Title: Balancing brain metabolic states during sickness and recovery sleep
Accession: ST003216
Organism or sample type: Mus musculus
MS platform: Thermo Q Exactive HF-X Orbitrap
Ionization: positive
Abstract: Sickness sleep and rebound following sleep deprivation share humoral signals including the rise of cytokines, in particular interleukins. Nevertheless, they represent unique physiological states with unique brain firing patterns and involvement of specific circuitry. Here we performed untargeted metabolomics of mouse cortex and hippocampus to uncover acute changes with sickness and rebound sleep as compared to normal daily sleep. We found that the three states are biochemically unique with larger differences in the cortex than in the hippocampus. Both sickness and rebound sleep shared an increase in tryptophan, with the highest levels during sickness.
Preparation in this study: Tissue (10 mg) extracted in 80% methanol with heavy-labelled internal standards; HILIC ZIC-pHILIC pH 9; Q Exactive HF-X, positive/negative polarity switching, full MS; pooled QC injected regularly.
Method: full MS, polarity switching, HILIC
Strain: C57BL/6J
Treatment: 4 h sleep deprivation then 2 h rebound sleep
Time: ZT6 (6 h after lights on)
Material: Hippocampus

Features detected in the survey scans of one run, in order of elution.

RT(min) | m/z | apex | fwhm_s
12.24 | 130.086 | 9.5e5 | 12
12.24 | 352.881 | 3.8e5 | 16
12.31 | 176.990 | 1.2e6 | 22
12.31 | 194.019 | 4.6e5 | 53
12.31 | 352.988 | 3.9e5 | 57
12.33 | 212.101 | 4.3e5 | 122
12.33 | 212.120 | 4.0e5 | 53
12.33 | 176.978 | 3.9e5 | 22
12.35 | 104.071 | 5.8e6 | 24
12.35 | 132.102 | 2.5e6 | 8
12.35 | 128.107 | 2.5e6 | 19
12.35 | 124.087 | 2.4e6 | 37
12.37 | 176.967 | 1.3e6 | 33
12.39 | 86.060 | 2.3e6 | 13
12.39 | 103.087 | 8.6e5 | 13
12.39 | 352.923 | 5.7e5 | 47
12.41 | 98.984 | 1.7e6 | 7
12.42 | 193.993 | 5.0e5 | 38
12.42 | 100.112 | 2.8e5 | 21
12.42 | 536.816 | 2.8e5 | 19
12.44 | 135.102 | 2.7e6 | 25
12.44 | 401.879 | 5.0e5 | 19
12.44 | 212.089 | 4.8e5 | 33
12.48 | 132.102 | 3.0e6 | 19
12.48 | 122.081 | 2.7e6 | 19
12.48 | 95.997 | 3.4e5 | 29
12.50 | 147.076 | 2.8e6 | 4
12.50 | 195.088 | 3.9e5 | 267
12.54 | 122.081 | 2.8e6 | 15
12.56 | 352.923 | 6.1e5 | 38
12.57 | 136.062 | 1.7e6 | 8
12.57 | 191.139 | 8.2e5 | 10
12.59 | 904.770 | 6.7e5 | 107
12.59 | 212.103 | 3.3e5 | 28
12.63 | 194.084 | 4.1e6 | 34
12.63 | 98.984 | 1.8e6 | 21
12.67 | 135.102 | 2.6e6 | 19
12.67 | 176.952 | 1.1e6 | 30
12.67 | 193.975 | 4.0e5 | 38
12.69 | 116.071 | 7.5e5 | 19
12.69 | 304.066 | 5.1e5 | 8
12.71 | 322.076 | 5.7e6 | 8
12.71 | 352.880 | 3.6e5 | 39
12.71 | 194.045 | 2.9e5 | 8
12.72 | 114.066 | 3.3e6 | 41
12.72 | 176.990 | 7.5e5 | 9
12.74 | 176.967 | 1.2e6 | 22
12.74 | 133.097 | 9.0e5 | 11
12.74 | 176.977 | 6.0e5 | 49
12.74 | 212.089 | 4.8e5 | 31
12.74 | 212.069 | 3.7e5 | 40
12.76 | 128.107 | 2.2e6 | 4
12.76 | 148.097 | 3.5e5 | 422
12.78 | 161.128 | 2.9e6 | 4
12.78 | 124.087 | 2.3e6 | 19
12.78 | 212.100 | 4.5e5 | 24
12.80 | 95.997 | 3.0e5 | 24
12.84 | 114.066 | 3.1e6 | 6
12.84 | 128.107 | 2.2e6 | 7
12.84 | 212.089 | 4.9e5 | 62
12.84 | 193.992 | 4.7e5 | 38
12.84 | 176.992 | 2.9e5 | 7
12.89 | 122.081 | 2.8e6 | 11
12.89 | 132.102 | 2.5e6 | 13
12.89 | 128.107 | 2.4e6 | 9
12.89 | 72.081 | 5.5e5 | 24
12.89 | 212.090 | 4.6e5 | 37
12.89 | 193.994 | 4.0e5 | 28
12.89 | 84.081 | 3.1e5 | 12
12.91 | 132.077 | 6.2e6 | 4
12.91 | 114.066 | 3.4e6 | 18
12.91 | 147.076 | 3.1e6 | 4
12.91 | 135.101 | 2.6e6 | 24
12.91 | 148.060 | 2.4e6 | 4
12.91 | 144.102 | 2.3e6 | 11
12.91 | 137.071 | 2.2e6 | 6
12.91 | 86.060 | 1.3e6 | 90
12.91 | 176.990 | 1.0e6 | 13
12.91 | 123.594 | 6.8e5 | 11
12.91 | 87.044 | 2.9e5 | 26
12.93 | 98.984 | 1.7e6 | 7
12.93 | 513.056 | 3.2e5 | 12
12.95 | 194.084 | 4.0e6 | 22
12.95 | 132.102 | 2.3e6 | 7
12.99 | 255.097 | 3.2e5 | 17
13.02 | 137.071 | 5.7e6 | 12
13.02 | 98.984 | 1.6e6 | 10
13.02 | 176.990 | 9.6e5 | 10
13.06 | 176.967 | 8.9e5 | 18
13.06 | 176.954 | 5.8e5 | 4
13.08 | 132.102 | 2.4e6 | 9
13.08 | 128.107 | 2.3e6 | 8
13.10 | 104.070 | 5.2e6 | 4
13.10 | 122.081 | 2.7e6 | 7
13.10 | 336.914 | 5.0e5 | 10
13.12 | 130.050 | 2.2e6 | 7
13.12 | 124.097 | 2.0e6 | 99
13.14 | 119.085 | 2.8e5 | 15
13.15 | 136.062 | 1.9e6 | 39
13.15 | 98.984 | 1.6e6 | 15
13.15 | 352.923 | 5.2e5 | 39
13.17 | 122.081 | 2.6e6 | 3
13.17 | 176.952 | 9.6e5 | 16
13.17 | 176.967 | 9.4e5 | 27
13.21 | 194.084 | 3.9e6 | 8
13.21 | 132.102 | 2.4e6 | 11
13.21 | 212.070 | 3.8e5 | 19
13.21 | 352.881 | 3.4e5 | 18
13.23 | 104.071 | 5.4e6 | 11
13.23 | 232.165 | 3.8e5 | 13
13.30 | 176.990 | 9.3e5 | 9
13.30 | 352.988 | 3.8e5 | 12
13.30 | 194.019 | 3.6e5 | 11
13.34 | 114.066 | 3.3e6 | 21
13.36 | 128.107 | 2.3e6 | 15
13.36 | 147.113 | 1.1e6 | 4
13.36 | 176.990 | 8.5e5 | 16
13.36 | 176.966 | 8.5e5 | 15
13.40 | 130.086 | 1.8e6 | 4
13.42 | 104.071 | 5.4e6 | 9
13.42 | 98.984 | 1.4e6 | 4
13.42 | 176.952 | 8.6e5 | 13
13.42 | 212.070 | 3.9e5 | 15
13.42 | 193.993 | 3.2e5 | 19
13.42 | 193.976 | 3.2e5 | 13
13.42 | 352.881 | 3.1e5 | 13
13.43 | 122.081 | 2.8e6 | 22
13.43 | 132.102 | 2.3e6 | 8
13.43 | 84.081 | 1.3e6 | 4
13.43 | 352.947 | 4.3e5 | 22
13.47 | 176.967 | 6.9e5 | 19
13.47 | 176.989 | 6.1e5 | 8
13.49 | 135.101 | 2.7e6 | 15
13.49 | 675.004 | 8.2e5 | 11
13.49 | 252.163 | 2.8e5 | 12
13.51 | 130.086 | 4.2e6 | 7
13.51 | 155.127 | 3.7e6 | 11
13.51 | 499.040 | 1.8e6 | 11
13.51 | 507.054 | 7.6e5 | 11
13.51 | 90.095 | 7.0e5 | 10
13.51 | 850.968 | 4.1e5 | 11
13.53 | 137.103 | 1.3e6 | 10
13.53 | 323.076 | 5.3e5 | 12
13.53 | 212.120 | 4.6e5 | 9
13.53 | 352.987 | 2.9e5 | 10
13.55 | 84.081 | 1.8e6 | 6
13.57 | 104.071 | 6.3e6 | 8
13.57 | 194.084 | 4.1e6 | 55
13.57 | 114.066 | 3.8e6 | 17
13.57 | 132.102 | 2.4e6 | 12
13.57 | 128.107 | 2.2e6 | 22
13.57 | 176.990 | 8.4e5 | 8
13.58 | 136.062 | 1.8e6 | 52
13.58 | 130.109 | 3.0e5 | 13
13.60 | 176.952 | 9.1e5 | 13
13.60 | 212.070 | 3.8e5 | 15
13.60 | 352.881 | 3.3e5 | 13
13.64 | 135.101 | 2.6e6 | 4
13.64 | 212.089 | 4.4e5 | 18
13.64 | 193.993 | 3.7e5 | 21
13.66 | 98.984 | 1.4e6 | 17
13.68 | 130.050 | 2.4e6 | 13
13.68 | 130.589 | 4.9e5 | 13
13.70 | 433.896 | 2.8e6 | 9
13.70 | 768.797 | 1.3e6 | 11
13.70 | 944.761 | 5.9e5 | 9
13.70 | 122.076 | 2.9e5 | 13
13.70 | 832.732 | 2.7e5 | 8
13.72 | 592.834 | 3.4e6 | 9
13.72 | 274.959 | 1.3e6 | 10
13.72 | 176.990 | 7.7e5 | 10
13.72 | 609.860 | 5.1e5 | 9
13.73 | 176.967 | 9.4e5 | 28
13.75 | 132.102 | 2.3e6 | 9
13.75 | 593.828 | 4.4e5 | 10
13.77 | 122.081 | 2.6e6 | 9
13.77 | 417.865 | 1.4e6 | 9
13.77 | 212.101 | 4.8e5 | 145
13.77 | 212.090 | 4.7e5 | 13
13.77 | 434.892 | 4.4e5 | 9
13.77 | 352.947 | 4.2e5 | 37
13.77 | 194.003 | 3.9e5 | 146
13.77 | 193.993 | 3.5e5 | 7
13.79 | 176.991 | 7.8e5 | 7
13.83 | 513.863 | 3.5e6 | 10
13.83 | 135.102 | 2.7e6 | 12
13.83 | 848.764 | 9.7e5 | 9
13.83 | 672.800 | 7.2e5 | 10
13.85 | 354.925 | 1.5e6 | 10
13.85 | 98.984 | 1.4e6 | 22
13.85 | 91.054 | 1.0e6 | 291
13.85 | 689.826 | 9.8e5 | 9
13.85 | 176.952 | 7.7e5 | 13
13.85 | 496.836 | 4.1e5 | 10
13.85 | 212.070 | 3.3e5 | 13
13.85 | 193.976 | 2.7e5 | 13
13.87 | 114.066 | 3.3e6 | 17
13.88 | 132.102 | 2.4e6 | 15
13.88 | 212.089 | 4.6e5 | 35
13.88 | 193.993 | 3.6e5 | 33
13.90 | 160.076 | 2.2e6 | 30
13.92 | 104.071 | 5.0e6 | 10
13.92 | 175.123 | 3.4e5 | 7
13.94 | 177.102 | 7.0e5 | 28
13.94 | 158.092 | 3.4e5 | 12
13.96 | 130.097 | 3.5e5 | 13
13.98 | 184.124 | 1.1e6 | 11
13.98 | 176.990 | 7.8e5 | 8
13.98 | 194.019 | 3.0e5 | 19
14.00 | 135.101 | 2.6e6 | 11
14.00 | 116.071 | 5.8e5 | 19
14.00 | 176.116 | 5.2e5 | 12
14.00 | 184.130 | 3.8e5 | 12
14.02 | 124.087 | 1.7e6 | 44
14.05 | 176.967 | 7.9e5 | 12
14.05 | 176.953 | 7.6e5 | 8
14.05 | 212.070 | 3.5e5 | 19
14.05 | 352.881 | 3.0e5 | 10
14.09 | 122.081 | 2.9e6 | 28
14.11 | 128.107 | 2.1e6 | 24
14.11 | 176.951 | 7.1e5 | 7
14.13 | 176.977 | 4.8e5 | 19
14.15 | 98.984 | 1.5e6 | 4
14.15 | 240.142 | 3.3e5 | 121
14.15 | 352.989 | 3.1e5 | 37
14.17 | 190.050 | 5.6e5 | 336
14.20 | 176.967 | 8.4e5 | 11
14.20 | 176.952 | 8.2e5 | 16
14.20 | 212.090 | 4.2e5 | 18
14.20 | 193.993 | 3.5e5 | 20
14.20 | 193.976 | 3.1e5 | 19
14.22 | 128.107 | 1.9e6 | 71
14.24 | 352.946 | 4.3e5 | 39
14.28 | 176.974 | 1.3e6 | 9
14.28 | 176.990 | 7.8e5 | 21
14.30 | 176.978 | 3.5e5 | 12
14.30 | 194.020 | 2.9e5 | 16
14.32 | 352.922 | 4.9e5 | 31
14.33 | 135.101 | 2.8e6 | 10
14.33 | 176.967 | 7.5e5 | 24
14.33 | 352.881 | 3.3e5 | 24
14.35 | 104.070 | 5.1e6 | 7
14.37 | 98.984 | 1.5e6 | 13
14.39 | 352.987 | 2.9e5 | 27
14.45 | 98.984 | 1.3e6 | 6
14.45 | 728.806 | 8.4e5 | 112
14.47 | 176.952 | 7.0e5 | 7
14.48 | 124.087 | 1.5e6 | 13
14.54 | 194.084 | 3.8e6 | 17
14.54 | 135.102 | 2.9e6 | 10
14.56 | 132.102 | 2.3e6 | 11
14.56 | 176.967 | 9.4e5 | 38
14.60 | 98.984 | 1.4e6 | 17
14.62 | 152.128 | 1.6e6 | 228
14.62 | 176.990 | 7.8e5 | 6
14.63 | 212.120 | 3.7e5 | 7
14.65 | 114.066 | 3.3e6 | 22
14.67 | 352.882 | 3.0e5 | 13
14.69 | 122.081 | 3.2e6 | 17
14.69 | 135.102 | 2.9e6 | 8
14.69 | 212.070 | 4.3e5 | 13
14.71 | 212.089 | 3.9e5 | 18
14.73 | 176.990 | 7.1e5 | 17
14.73 | 194.019 | 2.7e5 | 13
14.75 | 352.948 | 4.5e5 | 70
14.76 | 194.085 | 5.3e6 | 15
14.76 | 132.102 | 2.9e6 | 9
14.76 | 124.097 | 1.9e6 | 8
14.78 | 104.071 | 5.2e6 | 36
14.78 | 114.066 | 3.9e6 | 10
14.78 | 171.113 | 3.3e6 | 17
14.78 | 135.102 | 3.2e6 | 12
14.78 | 136.062 | 2.1e6 | 56
14.78 | 124.087 | 1.7e6 | 19
14.78 | 136.022 | 1.5e6 | 388
14.78 | 91.054 | 1.0e6 | 270
14.80 | 212.090 | 4.8e5 | 30
14.80 | 352.925 | 4.7e5 | 24
14.80 | 193.993 | 3.3e5 | 27
14.82 | 132.102 | 2.3e6 | 6
14.84 | 212.102 | 2.8e5 | 12
14.91 | 194.085 | 4.4e6 | 12
14.91 | 171.113 | 2.5e6 | 7
14.91 | 86.060 | 1.4e6 | 39
14.91 | 352.923 | 5.0e5 | 75
14.91 | 212.089 | 4.4e5 | 44
14.91 | 352.924 | 4.2e5 | 6
14.93 | 124.097 | 1.8e6 | 7
14.97 | 130.050 | 2.4e6 | 84
14.97 | 254.948 | 4.7e5 | 201
14.99 | 552.857 | 5.9e5 | 111
14.99 | 176.991 | 5.6e5 | 6
15.01 | 536.884 | 6.4e5 | 117
15.03 | 124.097 | 1.8e6 | 12
15.03 | 220.182 | 3.9e5 | 56
15.05 | 98.984 | 1.5e6 | 7
15.05 | 176.967 | 8.1e5 | 19
15.08 | 114.066 | 3.5e6 | 34
15.08 | 171.113 | 2.5e6 | 25
15.08 | 132.102 | 2.5e6 | 30
15.08 | 124.087 | 1.4e6 | 7
15.14 | 217.998 | 5.7e6 | 4
15.16 | 552.844 | 2.0e6 | 230
15.16 | 98.984 | 1.3e6 | 9
15.16 | 394.891 | 8.8e5 | 205
15.16 | 176.990 | 7.5e5 | 11
15.16 | 352.988 | 3.3e5 | 11
15.16 | 193.993 | 2.9e5 | 21
15.20 | 411.917 | 3.7e5 | 178
15.21 | 122.081 | 2.9e6 | 18
15.23 | 124.097 | 1.9e6 | 14
15.23 | 124.087 | 1.4e6 | 14
15.25 | 135.101 | 3.2e6 | 21
15.29 | 217.998 | 5.7e6 | 14
15.29 | 152.128 | 1.6e6 | 65
15.33 | 176.966 | 7.7e5 | 23
15.33 | 212.070 | 3.4e5 | 7
15.33 | 193.993 | 3.0e5 | 20
15.33 | 352.882 | 2.9e5 | 19
15.35 | 86.060 | 1.3e6 | 149
15.40 | 176.976 | 7.1e5 | 30
15.42 | 119.085 | 3.9e5 | 70
15.44 | 352.922 | 4.8e5 | 21
15.44 | 176.977 | 3.6e5 | 32
15.50 | 193.134 | 3.0e5 | 74
15.52 | 217.998 | 5.3e6 | 26
15.52 | 104.071 | 4.7e6 | 19
15.52 | 124.087 | 1.4e6 | 66
15.52 | 212.089 | 4.2e5 | 21
15.53 | 122.081 | 2.8e6 | 15
15.55 | 212.071 | 3.2e5 | 33
15.57 | 130.050 | 2.3e6 | 96
15.59 | 132.102 | 2.2e6 | 6
15.59 | 98.984 | 1.5e6 | 23
15.59 | 352.948 | 4.1e5 | 20
15.59 | 212.100 | 3.7e5 | 12
15.59 | 194.002 | 3.1e5 | 14
15.61 | 214.927 | 5.1e5 | 111
15.63 | 135.102 | 3.0e6 | 9
15.63 | 176.967 | 8.0e5 | 27
15.63 | 119.085 | 3.7e5 | 116
15.65 | 176.991 | 5.9e5 | 6
15.65 | 352.923 | 4.5e5 | 23
15.65 | 212.089 | 4.1e5 | 15
15.65 | 236.938 | 3.6e5 | 110
15.65 | 193.993 | 2.7e5 | 18
15.67 | 122.081 | 2.6e6 | 8
15.67 | 212.090 | 2.7e5 | 16
15.68 | 176.968 | 6.1e5 | 16
15.70 | 902.809 | 4.8e5 | 10
15.72 | 104.071 | 4.5e6 | 17
15.72 | 726.845 | 1.4e6 | 10
15.74 | 550.880 | 4.0e6 | 11
15.74 | 122.081 | 2.6e6 | 9
15.74 | 574.826 | 5.2e5 | 9
15.74 | 416.873 | 3.3e5 | 8
15.74 | 572.850 | 3.0e5 | 7
15.76 | 124.097 | 2.3e6 | 46
15.76 | 924.790 | 5.1e5 | 7
15.76 | 276.930 | 2.8e5 | 7
15.78 | 572.862 | 3.8e6 | 7
15.78 | 748.827 | 1.3e6 | 7
15.78 | 128.953 | 1.2e6 | 3
15.78 | 946.772 | 4.9e5 | 6
15.80 | 594.844 | 2.7e6 | 7
15.80 | 616.826 | 2.0e6 | 7
15.80 | 770.808 | 1.3e6 | 6
15.80 | 792.790 | 9.2e5 | 6
15.80 | 202.924 | 4.2e5 | 24
15.80 | 968.754 | 3.0e5 | 6
15.80 | 239.980 | 3.0e5 | 26
15.82 | 418.880 | 4.4e6 | 7
15.82 | 638.808 | 1.6e6 | 6
15.82 | 814.772 | 6.7e5 | 6
15.82 | 836.754 | 5.5e5 | 6
15.83 | 440.862 | 3.7e6 | 7
15.83 | 462.844 | 3.2e6 | 7
15.83 | 660.790 | 1.5e6 | 6
15.83 | 682.772 | 1.2e6 | 6
15.83 | 261.961 | 9.1e5 | 23
15.83 | 858.736 | 5.7e5 | 6
15.83 | 880.718 | 5.3e5 | 5
15.83 | 283.943 | 4.0e5 | 18
15.83 | 902.701 | 3.7e5 | 5
15.85 | 264.899 | 6.0e6 | 18
15.85 | 484.826 | 1.6e6 | 7
15.85 | 546.827 | 1.0e6 | 7
15.85 | 506.808 | 7.3e5 | 7
15.85 | 590.791 | 5.8e5 | 8
15.85 | 704.754 | 5.0e5 | 5
15.85 | 568.809 | 4.9e5 | 7
15.85 | 630.809 | 4.9e5 | 7
15.85 | 766.754 | 4.5e5 | 6
15.85 | 326.899 | 2.9e5 | 19
15.85 | 726.735 | 2.9e5 | 5
15.85 | 788.736 | 2.8e5 | 5
15.87 | 286.881 | 4.2e6 | 17
15.87 | 410.881 | 7.0e5 | 17
15.87 | 370.863 | 5.5e5 | 18
15.87 | 696.755 | 4.0e5 | 6
